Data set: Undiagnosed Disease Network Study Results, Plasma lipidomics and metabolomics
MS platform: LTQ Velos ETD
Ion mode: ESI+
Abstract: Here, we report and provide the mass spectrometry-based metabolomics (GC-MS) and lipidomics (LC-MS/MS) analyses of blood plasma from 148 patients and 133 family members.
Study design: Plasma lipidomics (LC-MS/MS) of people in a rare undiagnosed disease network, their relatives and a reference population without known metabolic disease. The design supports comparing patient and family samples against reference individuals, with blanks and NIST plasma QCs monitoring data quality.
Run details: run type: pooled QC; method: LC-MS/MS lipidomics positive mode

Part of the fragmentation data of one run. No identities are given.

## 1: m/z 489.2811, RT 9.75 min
123.160; 6 | 359.286; 9 | 361.355; 7 | 377.165; 7 | 385.371; 7 |
389.461; 7 | 401.282; 20 | 415.304; 11 | 429.286; 29 | 431.315; 17 |
443.448; 12 | 445.418; 13 | 453.398; 13 | 454.386; 10 | 470.704; 16 |
471.399; 100 | 472.287; 33 | 480.894; 52

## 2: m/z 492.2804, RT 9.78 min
111.041; 13 | 113.075; 19 | 122.915; 18 | 137.116; 10 | 141.167; 10 |
157.028; 32 | 248.159; 12 | 362.208; 40 | 404.264; 13 | 432.277; 36 |
434.326; 14 | 439.213; 9 | 445.382; 11 | 455.942; 12 | 457.111; 34 |
474.445; 100 | 475.295; 94 | 483.488; 19

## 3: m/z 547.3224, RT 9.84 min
309.370; 6 | 417.278; 29 | 433.263; 6 | 443.376; 7 | 447.422; 7 |
459.297; 15 | 471.381; 7 | 473.318; 8 | 487.331; 29 | 489.353; 15 |
501.390; 8 | 503.391; 6 | 511.461; 15 | 512.392; 8 | 528.590; 21 |
529.490; 100 | 530.422; 50 | 538.620; 10

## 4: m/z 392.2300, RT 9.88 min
97.017; 12 | 99.064; 19 | 113.106; 21 | 123.138; 10 | 148.997; 15 |
157.153; 21 | 167.096; 11 | 262.180; 13 | 279.206; 8 | 280.157; 18 |
329.190; 8 | 332.241; 12 | 333.167; 8 | 356.166; 8 | 357.205; 34 |
373.371; 12 | 374.239; 74 | 375.261; 100

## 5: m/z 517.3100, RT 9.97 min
255.204; 7 | 311.171; 9 | 313.300; 7 | 327.207; 9 | 329.180; 9 |
385.277; 7 | 387.328; 16 | 405.259; 7 | 429.317; 13 | 457.173; 23 |
459.329; 19 | 471.432; 7 | 473.255; 10 | 481.396; 14 | 482.390; 9 |
499.375; 100 | 500.354; 35 | 508.677; 8

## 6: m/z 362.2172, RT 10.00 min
97.130; 13 | 99.138; 15 | 101.128; 7 | 111.107; 6 | 113.053; 12 |
123.121; 8 | 139.115; 4 | 151.138; 3 | 157.127; 8 | 215.243; 4 |
232.192; 5 | 271.083; 4 | 302.256; 6 | 317.255; 3 | 327.203; 12 |
344.341; 23 | 345.201; 76 | 362.220; 100

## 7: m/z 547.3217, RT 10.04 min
303.286; 6 | 347.068; 5 | 359.362; 6 | 417.399; 17 | 433.369; 7 |
447.224; 6 | 449.159; 6 | 459.411; 7 | 471.393; 6 | 487.339; 24 |
488.378; 8 | 489.411; 17 | 501.518; 5 | 511.464; 15 | 512.397; 10 |
528.603; 29 | 529.523; 100 | 530.451; 42

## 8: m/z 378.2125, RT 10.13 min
97.105; 42 | 99.040; 50 | 113.087; 21 | 115.037; 42 | 123.033; 25 |
137.109; 15 | 141.188; 26 | 142.156; 14 | 157.165; 37 | 231.183; 11 |
248.169; 27 | 318.039; 21 | 320.316; 14 | 327.031; 10 | 342.301; 12 |
343.264; 27 | 360.355; 100 | 361.276; 59

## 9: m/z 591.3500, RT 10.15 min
377.389; 7 | 387.250; 7 | 403.256; 8 | 405.390; 8 | 459.405; 7 |
461.367; 24 | 491.408; 7 | 503.354; 11 | 517.437; 9 | 529.443; 7 |
531.224; 27 | 533.321; 24 | 547.389; 8 | 555.565; 15 | 556.482; 9 |
572.799; 19 | 573.498; 100 | 574.505; 43

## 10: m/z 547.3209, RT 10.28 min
345.167; 6 | 393.245; 6 | 417.200; 28 | 433.247; 7 | 459.218; 11 |
471.438; 9 | 485.478; 6 | 487.337; 25 | 489.363; 24 | 501.417; 7 |
503.335; 7 | 511.501; 10 | 512.443; 19 | 528.723; 33 | 529.520; 100 |
530.368; 45 | 538.210; 7 | 539.204; 6

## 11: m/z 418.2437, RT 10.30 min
95.085; 2 | 109.101; 3 | 111.080; 2 | 123.081; 3 | 335.831; 4 |
360.839; 100 | 401.338; 3

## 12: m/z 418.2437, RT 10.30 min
97.042; 4 | 127.087; 6 | 275.089; 9 | 277.221; 4 | 289.091; 5 |
293.273; 4 | 307.370; 4 | 331.376; 9 | 357.377; 4 | 359.249; 16 |
360.945; 16 | 363.178; 19 | 373.130; 8 | 375.440; 5 | 383.359; 18 |
384.284; 5 | 401.219; 100 | 402.263; 39

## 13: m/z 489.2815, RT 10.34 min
101.048; 2 | 111.082; 3 | 123.080; 3 | 137.059; 3 | 137.096; 3 |
153.089; 3 | 170.091; 2 | 176.992; 19 | 209.081; 3 | 235.149; 3 |
361.219; 3 | 427.146; 2 | 435.145; 3 | 445.269; 100 | 446.272; 45 |
446.948; 3 | 451.789; 2 | 471.310; 3

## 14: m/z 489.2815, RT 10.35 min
359.003; 9 | 401.219; 23 | 415.361; 8 | 427.273; 14 | 428.411; 11 |
429.268; 15 | 431.095; 16 | 433.269; 8 | 443.435; 10 | 444.321; 8 |
445.310; 97 | 446.360; 84 | 453.521; 13 | 454.277; 10 | 470.441; 19 |
471.335; 100 | 472.242; 48 | 480.775; 40

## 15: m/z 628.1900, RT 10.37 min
223.060; 9 | 311.382; 7 | 325.302; 7 | 371.176; 12 | 383.256; 7 |
439.381; 7 | 455.364; 7 | 497.360; 12 | 498.264; 7 | 553.346; 10 |
567.572; 11 | 568.404; 9 | 593.431; 23 | 609.496; 12 | 610.477; 28 |
611.510; 100 | 619.276; 8 | 620.047; 8

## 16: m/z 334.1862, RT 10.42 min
97.023; 28 | 99.128; 15 | 101.015; 35 | 109.097; 14 | 111.128; 11 |
113.149; 21 | 115.145; 18 | 123.067; 14 | 141.127; 10 | 148.975; 8 |
157.060; 21 | 167.182; 12 | 169.121; 22 | 171.145; 25 | 274.210; 14 |
299.036; 14 | 316.244; 59 | 317.137; 100

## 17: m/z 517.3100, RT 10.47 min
255.070; 9 | 311.237; 11 | 327.146; 7 | 329.254; 9 | 385.232; 9 |
387.157; 23 | 429.358; 10 | 441.340; 11 | 443.270; 9 | 457.203; 28 |
459.243; 18 | 471.312; 10 | 473.394; 11 | 481.348; 13 | 482.345; 10 |
489.561; 8 | 499.316; 100 | 500.252; 41

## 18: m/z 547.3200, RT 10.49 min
279.220; 5 | 323.248; 5 | 357.267; 5 | 417.122; 26 | 459.367; 11 |
471.208; 6 | 485.332; 7 | 487.258; 24 | 488.246; 5 | 489.331; 14 |
501.552; 7 | 505.524; 5 | 511.471; 8 | 512.396; 17 | 528.624; 30 |
529.453; 100 | 530.366; 61 | 538.685; 5

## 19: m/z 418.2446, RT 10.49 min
123.081; 2 | 123.117; 2 | 335.829; 4 | 360.839; 100

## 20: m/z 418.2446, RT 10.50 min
123.107; 7 | 127.012; 8 | 151.077; 7 | 275.133; 9 | 291.224; 9 |
293.153; 8 | 305.208; 7 | 331.359; 10 | 342.288; 8 | 345.188; 8 |
359.140; 25 | 361.075; 18 | 363.224; 22 | 373.276; 11 | 383.342; 11 |
401.326; 100 | 402.208; 32 | 410.862; 9

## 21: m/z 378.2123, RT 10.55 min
85.000; 15 | 99.002; 60 | 113.110; 38 | 115.072; 55 | 123.053; 23 |
125.088; 10 | 142.098; 18 | 155.124; 24 | 157.116; 39 | 231.190; 15 |
248.204; 37 | 249.271; 9 | 293.202; 10 | 342.425; 10 | 343.298; 23 |
359.761; 22 | 360.426; 99 | 361.252; 100

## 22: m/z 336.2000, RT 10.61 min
97.064; 15 | 115.012; 12 | 123.102; 13 | 162.130; 9 | 191.164; 10 |
219.276; 8 | 248.203; 11 | 259.019; 7 | 269.132; 9 | 276.243; 27 |
278.269; 14 | 279.131; 7 | 290.359; 10 | 294.188; 8 | 300.369; 22 |
301.205; 16 | 318.203; 100 | 319.176; 67

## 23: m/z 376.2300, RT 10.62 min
95.133; 5 | 97.054; 16 | 99.049; 39 | 111.043; 7 | 113.109; 15 |
115.145; 5 | 123.054; 9 | 125.076; 8 | 157.044; 56 | 169.157; 11 |
181.112; 5 | 246.300; 7 | 299.134; 10 | 313.115; 6 | 316.303; 12 |
341.050; 48 | 358.192; 37 | 359.145; 100

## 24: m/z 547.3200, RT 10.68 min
303.220; 5 | 357.274; 5 | 385.221; 5 | 417.220; 20 | 433.221; 5 |
447.537; 5 | 459.401; 11 | 471.386; 6 | 487.299; 18 | 489.363; 17 |
501.488; 6 | 503.310; 10 | 511.547; 17 | 512.490; 9 | 528.490; 27 |
529.466; 100 | 530.412; 36 | 538.315; 5

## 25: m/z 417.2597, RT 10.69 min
97.132; 10 | 99.121; 9 | 111.116; 7 | 113.071; 6 | 123.122; 8 |
157.061; 8 | 227.220; 5 | 287.933; 8 | 330.236; 7 | 341.130; 12 |
343.304; 5 | 355.354; 5 | 358.351; 9 | 361.085; 5 | 373.155; 5 |
383.194; 25 | 400.320; 29 | 401.214; 100

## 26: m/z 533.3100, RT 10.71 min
291.267; 5 | 343.354; 7 | 345.251; 5 | 403.300; 11 | 415.802; 10 |
445.314; 9 | 457.373; 6 | 471.218; 5 | 473.407; 20 | 475.179; 15 |
487.513; 8 | 489.401; 5 | 497.462; 32 | 498.370; 7 | 514.578; 12 |
515.442; 100 | 516.419; 23 | 524.775; 31

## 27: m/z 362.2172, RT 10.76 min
93.114; 5 | 97.120; 14 | 99.100; 27 | 101.069; 9 | 111.109; 9 |
113.113; 17 | 115.127; 17 | 123.136; 11 | 137.026; 6 | 157.052; 11 |
232.176; 11 | 260.194; 5 | 295.309; 5 | 301.987; 9 | 319.205; 6 |
327.043; 18 | 344.194; 56 | 345.157; 100

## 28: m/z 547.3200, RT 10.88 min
289.162; 6 | 303.343; 4 | 403.227; 5 | 417.174; 21 | 433.378; 4 |
459.373; 8 | 471.439; 6 | 473.429; 6 | 487.328; 17 | 489.083; 14 |
501.401; 5 | 503.401; 7 | 511.483; 10 | 512.406; 10 | 528.605; 29 |
529.502; 100 | 530.440; 40 | 538.727; 9

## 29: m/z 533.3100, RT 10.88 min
265.216; 3 | 279.232; 6 | 288.911; 8 | 300.910; 5 | 304.905; 5 |
317.909; 4 | 320.923; 4 | 322.915; 8 | 347.921; 15 | 415.859; 17 |
424.965; 3 | 431.853; 6 | 433.866; 4 | 473.874; 3 | 474.872; 100 |
492.882; 18 | 497.434; 17 | 515.445; 15

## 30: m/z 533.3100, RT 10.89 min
343.236; 4 | 375.218; 4 | 403.271; 11 | 415.778; 9 | 433.286; 4 |
445.320; 9 | 457.235; 5 | 473.215; 17 | 473.885; 12 | 474.986; 21 |
479.428; 4 | 487.522; 7 | 492.975; 5 | 497.511; 27 | 498.393; 9 |
515.380; 100 | 516.353; 19 | 524.856; 30

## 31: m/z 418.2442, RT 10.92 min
123.059; 8 | 195.155; 10 | 275.176; 6 | 291.283; 6 | 305.240; 8 |
331.317; 10 | 357.260; 6 | 359.259; 16 | 361.062; 22 | 363.248; 23 |
373.310; 14 | 375.223; 7 | 383.331; 16 | 384.324; 8 | 391.300; 7 |
400.394; 9 | 401.308; 100 | 402.216; 38

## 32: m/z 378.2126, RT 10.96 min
97.036; 32 | 99.137; 39 | 101.138; 21 | 111.107; 19 | 113.138; 26 |
115.122; 31 | 123.107; 18 | 139.144; 12 | 140.998; 20 | 142.170; 23 |
157.056; 29 | 159.059; 10 | 171.185; 16 | 248.182; 29 | 318.038; 19 |
342.122; 18 | 360.235; 100 | 361.148; 68

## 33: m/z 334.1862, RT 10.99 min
97.120; 32 | 99.135; 18 | 109.142; 12 | 111.118; 10 | 113.147; 24 |
115.135; 28 | 123.135; 13 | 149.092; 15 | 157.065; 29 | 167.116; 10 |
169.151; 17 | 171.130; 23 | 215.160; 11 | 274.288; 14 | 292.179; 10 |
299.206; 14 | 316.281; 74 | 317.237; 100

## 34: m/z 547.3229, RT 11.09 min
373.658; 5 | 387.153; 5 | 417.300; 17 | 459.218; 13 | 471.333; 6 |
485.444; 6 | 487.301; 18 | 488.339; 6 | 489.350; 16 | 501.458; 8 |
502.841; 6 | 505.114; 6 | 511.590; 8 | 512.363; 7 | 528.669; 22 |
529.486; 100 | 530.338; 44 | 538.495; 7

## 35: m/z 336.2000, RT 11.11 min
97.065; 52 | 101.059; 52 | 109.892; 32 | 112.079; 30 | 123.080; 61 |
138.092; 36 | 164.107; 86 | 168.172; 30 | 204.138; 100 | 218.152; 45 |
222.149; 49 | 248.133; 44 | 318.212; 91

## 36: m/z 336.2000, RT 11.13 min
97.104; 8 | 109.046; 5 | 111.041; 6 | 113.111; 7 | 115.157; 6 |
222.231; 13 | 236.032; 5 | 248.279; 9 | 276.269; 12 | 277.203; 8 |
278.267; 11 | 279.215; 5 | 294.162; 9 | 300.184; 12 | 301.225; 9 |
308.129; 5 | 318.263; 100 | 319.247; 39

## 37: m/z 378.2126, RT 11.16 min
99.121; 52 | 101.141; 29 | 111.074; 11 | 113.105; 22 | 115.128; 34 |
123.105; 22 | 141.180; 18 | 157.113; 32 | 171.135; 10 | 214.161; 8 |
248.145; 41 | 294.335; 10 | 318.219; 12 | 342.357; 12 | 343.266; 18 |
359.059; 11 | 360.247; 100 | 361.304; 69

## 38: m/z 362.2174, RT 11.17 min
95.112; 4 | 99.093; 14 | 111.127; 5 | 113.068; 8 | 115.049; 6 |
123.101; 8 | 141.098; 5 | 157.191; 8 | 232.192; 3 | 243.228; 4 |
295.273; 3 | 298.933; 4 | 302.179; 6 | 326.821; 7 | 343.393; 3 |
344.337; 25 | 345.161; 72 | 362.220; 100

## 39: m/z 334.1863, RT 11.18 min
97.092; 31 | 99.101; 19 | 101.102; 28 | 109.055; 15 | 113.053; 27 |
115.097; 16 | 123.070; 11 | 148.992; 12 | 155.106; 10 | 157.126; 19 |
167.138; 13 | 169.169; 18 | 171.163; 25 | 257.195; 10 | 274.112; 16 |
299.294; 19 | 316.172; 62 | 317.213; 100

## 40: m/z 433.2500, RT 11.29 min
123.133; 3 | 293.309; 4 | 303.084; 4 | 312.380; 4 | 313.280; 5 |
321.053; 4 | 329.133; 3 | 345.232; 4 | 371.178; 4 | 373.318; 6 |
375.177; 6 | 387.199; 5 | 389.212; 5 | 397.174; 5 | 398.259; 4 |
415.260; 54 | 416.233; 30 | 433.247; 100

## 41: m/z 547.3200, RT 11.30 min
245.189; 6 | 329.213; 6 | 357.288; 5 | 417.321; 26 | 443.299; 9 |
459.365; 20 | 473.402; 9 | 485.228; 8 | 487.320; 29 | 488.473; 7 |
489.419; 18 | 501.495; 6 | 503.495; 10 | 511.494; 14 | 512.374; 15 |
528.613; 20 | 529.494; 100 | 530.389; 40

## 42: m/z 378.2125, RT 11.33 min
97.029; 36 | 99.059; 52 | 101.125; 38 | 111.030; 19 | 113.107; 33 |
115.066; 39 | 123.102; 27 | 141.147; 34 | 155.173; 12 | 157.055; 45 |
171.144; 19 | 193.051; 14 | 231.272; 13 | 248.098; 25 | 318.184; 30 |
343.289; 22 | 360.239; 100 | 361.270; 88

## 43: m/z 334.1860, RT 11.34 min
97.110; 31 | 111.143; 12 | 113.128; 30 | 115.142; 26 | 123.130; 17 |
131.093; 16 | 149.124; 22 | 157.089; 17 | 167.149; 17 | 169.115; 22 |
171.000; 36 | 203.106; 10 | 204.106; 9 | 215.192; 11 | 274.297; 17 |
299.151; 15 | 316.251; 67 | 317.155; 100

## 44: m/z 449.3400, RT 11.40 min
97.065; 65 | 99.044; 100 | 115.076; 67 | 123.042; 55 | 123.080; 65 |
169.085; 52 | 173.968; 42 | 193.084; 49 | 307.753; 39 | 333.039; 44 |
348.831; 41 | 361.314; 66 | 385.288; 42 | 387.281; 39 | 387.328; 53 |
389.217; 65 | 389.246; 67 | 431.327; 89

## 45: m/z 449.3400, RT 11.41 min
123.042; 6 | 263.175; 5 | 277.226; 5 | 305.312; 5 | 319.264; 14 |
335.246; 9 | 349.328; 6 | 361.308; 15 | 375.282; 5 | 387.318; 7 |
389.244; 24 | 391.360; 11 | 403.395; 14 | 413.288; 7 | 414.183; 7 |
430.666; 7 | 431.366; 100 | 432.221; 25

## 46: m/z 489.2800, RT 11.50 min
283.221; 7 | 317.227; 31 | 329.269; 6 | 335.248; 9 | 359.293; 14 |
377.083; 35 | 401.282; 16 | 415.363; 8 | 427.414; 6 | 429.275; 26 |
431.182; 15 | 443.386; 10 | 445.376; 13 | 453.431; 12 | 454.372; 9 |
471.348; 100 | 472.300; 46 | 480.804; 43

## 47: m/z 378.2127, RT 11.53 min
97.081; 56 | 99.057; 75 | 101.086; 30 | 113.154; 33 | 115.049; 36 |
123.124; 35 | 141.078; 17 | 151.180; 15 | 155.002; 20 | 157.073; 38 |
159.114; 14 | 248.208; 51 | 290.361; 14 | 318.276; 31 | 342.364; 15 |
343.268; 14 | 360.355; 100 | 361.263; 77

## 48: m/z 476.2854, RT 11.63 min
247.168; 6 | 347.242; 7 | 363.161; 7 | 377.252; 8 | 389.188; 13 |
403.272; 5 | 415.293; 6 | 417.303; 20 | 418.263; 6 | 419.336; 19 |
421.215; 7 | 431.455; 10 | 433.308; 8 | 441.255; 13 | 442.192; 6 |
458.342; 14 | 459.325; 100 | 460.263; 60

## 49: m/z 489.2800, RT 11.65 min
269.083; 6 | 317.159; 44 | 335.131; 7 | 359.228; 12 | 375.333; 7 |
377.126; 64 | 401.265; 15 | 429.317; 18 | 431.356; 13 | 433.432; 9 |
445.288; 10 | 453.391; 15 | 454.337; 8 | 470.420; 8 | 471.411; 100 |
472.262; 48 | 480.827; 44 | 481.541; 8

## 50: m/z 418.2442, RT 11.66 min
123.094; 6 | 195.098; 12 | 275.126; 12 | 293.264; 8 | 313.247; 6 |
331.170; 10 | 342.129; 6 | 345.339; 8 | 359.191; 14 | 361.128; 21 |
363.295; 13 | 373.220; 8 | 375.291; 8 | 377.153; 10 | 383.288; 9 |
401.231; 100 | 402.140; 31 | 410.665; 7

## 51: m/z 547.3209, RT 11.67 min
417.298; 22 | 433.243; 5 | 443.177; 5 | 447.305; 8 | 459.354; 10 |
470.761; 5 | 485.333; 5 | 487.258; 17 | 489.391; 10 | 501.308; 6 |
503.308; 6 | 511.302; 12 | 512.266; 10 | 517.222; 5 | 528.702; 19 |
529.493; 100 | 530.325; 37 | 538.642; 6

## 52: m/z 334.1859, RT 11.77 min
101.124; 26 | 109.144; 14 | 111.138; 17 | 113.100; 17 | 123.093; 16 |
125.127; 10 | 141.126; 10 | 149.102; 15 | 157.077; 15 | 167.173; 16 |
169.193; 27 | 171.113; 23 | 183.148; 9 | 204.256; 10 | 274.215; 18 |
299.257; 23 | 316.214; 53 | 317.209; 100

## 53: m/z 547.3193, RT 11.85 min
343.191; 4 | 345.275; 4 | 415.266; 3 | 417.250; 14 | 433.318; 4 |
459.367; 8 | 473.213; 5 | 487.322; 12 | 489.315; 10 | 501.331; 3 |
502.440; 3 | 503.319; 8 | 511.352; 8 | 512.347; 8 | 528.593; 8 |
529.430; 74 | 530.301; 25 | 547.323; 100

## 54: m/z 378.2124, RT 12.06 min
97.087; 45 | 99.083; 59 | 101.103; 33 | 111.088; 25 | 113.058; 38 |
115.079; 68 | 123.149; 33 | 129.088; 14 | 141.085; 27 | 157.048; 70 |
171.219; 12 | 247.883; 42 | 290.224; 19 | 327.266; 17 | 332.341; 12 |
336.260; 14 | 360.294; 100 | 361.266; 58

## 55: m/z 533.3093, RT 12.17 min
123.103; 6 | 255.103; 5 | 343.258; 6 | 403.288; 19 | 415.924; 7 |
419.341; 6 | 433.413; 6 | 435.359; 5 | 445.320; 8 | 471.527; 5 |
473.286; 14 | 474.025; 7 | 475.162; 20 | 497.548; 15 | 498.330; 10 |
515.365; 100 | 516.325; 29 | 524.879; 40

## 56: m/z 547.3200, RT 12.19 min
267.134; 6 | 309.234; 6 | 417.303; 22 | 447.393; 6 | 459.297; 18 |
471.375; 6 | 485.481; 6 | 487.277; 20 | 488.454; 6 | 489.404; 17 |
501.373; 5 | 503.451; 9 | 511.402; 12 | 512.313; 14 | 528.630; 25 |
529.504; 100 | 530.401; 50 | 538.638; 8

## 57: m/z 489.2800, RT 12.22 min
283.166; 8 | 317.058; 25 | 335.022; 9 | 359.305; 11 | 377.203; 42 |
401.147; 15 | 415.191; 8 | 429.192; 17 | 431.299; 14 | 433.271; 9 |
443.379; 11 | 445.306; 7 | 453.465; 11 | 454.301; 15 | 470.664; 16 |
471.351; 100 | 472.356; 35 | 480.828; 53

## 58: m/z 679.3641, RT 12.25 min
223.251; 20 | 284.911; 28 | 295.258; 25 | 433.400; 19 | 437.318; 19 |
491.231; 25 | 507.355; 22 | 547.511; 51 | 549.310; 58 | 563.424; 23 |
591.287; 26 | 603.378; 20 | 619.495; 66 | 621.462; 68 | 623.396; 26 |
641.187; 32 | 661.475; 100 | 662.547; 90

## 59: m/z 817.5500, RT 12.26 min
219.143; 7 | 575.588; 5 | 576.287; 59 | 632.270; 100 | 633.033; 3 |
688.270; 26

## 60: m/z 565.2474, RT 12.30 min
215.141; 4 | 241.185; 3 | 271.247; 11 | 279.188; 5 | 335.183; 18 |
453.222; 7 | 509.223; 100 | 509.922; 3 | 547.416; 3

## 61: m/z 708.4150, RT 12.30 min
338.170; 15 | 438.218; 17 | 476.356; 19 | 491.443; 15 | 517.342; 17 |
594.455; 18 | 611.033; 16 | 619.519; 25 | 620.383; 18 | 621.413; 72 |
648.402; 41 | 650.452; 35 | 673.491; 43 | 683.838; 18 | 686.609; 17 |
690.402; 100 | 691.402; 78 | 698.752; 25

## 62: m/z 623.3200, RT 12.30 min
147.117; 6 | 148.120; 3 | 189.164; 2 | 190.167; 1 | 239.047; 2 |
244.997; 6 | 246.001; 2 | 279.115; 2 | 295.109; 3 | 296.112; 3 |
321.029; 2 | 377.092; 5 | 378.095; 6 | 433.154; 31 | 434.157; 48 |
435.160; 12 | 566.250; 2 | 623.317; 100

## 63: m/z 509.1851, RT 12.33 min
223.060; 12 | 279.125; 9 | 397.051; 5 | 453.153; 100 | 453.820; 3

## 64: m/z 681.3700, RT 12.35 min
423.293; 14 | 437.160; 21 | 493.372; 11 | 500.531; 29 | 501.518; 16 |
533.398; 9 | 551.314; 23 | 581.356; 9 | 593.508; 14 | 621.450; 60 |
622.414; 100 | 623.398; 14 | 639.466; 10 | 662.867; 16 | 663.569; 36 |
664.526; 18 | 672.589; 22 | 673.192; 16

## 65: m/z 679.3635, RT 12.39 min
331.327; 31 | 365.156; 29 | 407.393; 28 | 413.189; 35 | 421.296; 24 |
463.279; 35 | 489.490; 36 | 535.384; 23 | 549.420; 90 | 591.401; 23 |
595.420; 24 | 605.299; 28 | 619.430; 85 | 621.458; 24 | 633.392; 25 |
643.580; 26 | 661.458; 58 | 662.635; 100

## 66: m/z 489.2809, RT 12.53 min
223.191; 6 | 303.190; 10 | 317.105; 20 | 329.309; 7 | 359.233; 10 |
377.174; 24 | 401.262; 15 | 411.947; 8 | 427.354; 6 | 429.213; 24 |
431.237; 13 | 433.227; 6 | 445.352; 7 | 453.354; 10 | 454.232; 8 |
471.247; 100 | 472.226; 41 | 480.766; 54

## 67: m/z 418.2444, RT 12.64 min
123.145; 5 | 127.064; 10 | 149.088; 5 | 195.145; 6 | 275.081; 17 |
293.219; 7 | 331.302; 5 | 359.160; 18 | 361.037; 25 | 361.964; 9 |
363.229; 15 | 373.228; 7 | 375.183; 11 | 383.212; 14 | 384.251; 5 |
401.281; 100 | 402.156; 22 | 410.658; 6

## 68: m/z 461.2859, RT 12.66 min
195.119; 5 | 255.251; 7 | 269.122; 5 | 289.171; 7 | 303.156; 9 |
307.283; 6 | 329.136; 7 | 373.263; 5 | 383.276; 5 | 401.265; 23 |
403.335; 6 | 405.260; 7 | 415.447; 6 | 425.330; 10 | 426.252; 10 |
443.288; 100 | 444.262; 37 | 452.877; 6

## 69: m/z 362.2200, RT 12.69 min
97.082; 20 | 99.002; 15 | 101.076; 11 | 111.108; 9 | 113.071; 11 |
115.142; 11 | 123.107; 8 | 141.057; 7 | 157.110; 19 | 232.168; 7 |
243.197; 6 | 299.232; 7 | 302.167; 8 | 303.169; 8 | 306.153; 6 |
326.214; 8 | 327.133; 14 | 345.153; 100

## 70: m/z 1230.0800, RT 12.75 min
575.009; 91 | 602.461; 25 | 603.116; 31 | 626.010; 20 | 647.082; 97 |
675.052; 65 | 702.519; 36 | 943.693; 23 | 1041.406; 27 | 1053.830; 27 |
1070.205; 22 | 1132.089; 23 | 1165.193; 100 | 1169.814; 27 | 1186.180; 39 |
1211.607; 63 | 1212.936; 47 | 1221.027; 30

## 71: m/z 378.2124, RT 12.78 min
97.130; 35 | 99.133; 40 | 101.019; 20 | 111.082; 29 | 113.049; 43 |
115.089; 41 | 123.111; 26 | 142.144; 11 | 157.102; 36 | 171.086; 10 |
231.100; 16 | 248.133; 31 | 318.214; 38 | 334.072; 11 | 343.201; 16 |
359.300; 12 | 360.252; 96 | 361.203; 100

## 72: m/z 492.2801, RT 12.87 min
111.076; 12 | 113.111; 18 | 115.104; 10 | 122.896; 21 | 125.025; 11 |
137.146; 9 | 157.094; 16 | 181.143; 11 | 248.169; 15 | 362.189; 39 |
404.016; 13 | 425.338; 9 | 432.239; 43 | 446.320; 10 | 457.324; 27 |
473.543; 27 | 474.430; 100 | 475.274; 88

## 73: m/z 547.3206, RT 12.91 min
269.229; 6 | 341.397; 5 | 417.298; 21 | 435.329; 6 | 447.374; 6 |
459.357; 12 | 473.268; 8 | 485.412; 7 | 487.351; 25 | 489.407; 10 |
501.510; 6 | 503.417; 12 | 511.334; 6 | 512.338; 13 | 528.647; 24 |
529.498; 100 | 530.415; 44 | 538.335; 7

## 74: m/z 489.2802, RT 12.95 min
193.138; 7 | 317.130; 14 | 359.188; 12 | 377.151; 24 | 401.079; 18 |
413.342; 8 | 415.285; 7 | 429.156; 15 | 431.297; 13 | 433.276; 16 |
443.376; 7 | 445.352; 7 | 453.293; 15 | 454.265; 8 | 470.692; 11 |
471.416; 100 | 472.262; 43 | 480.881; 59
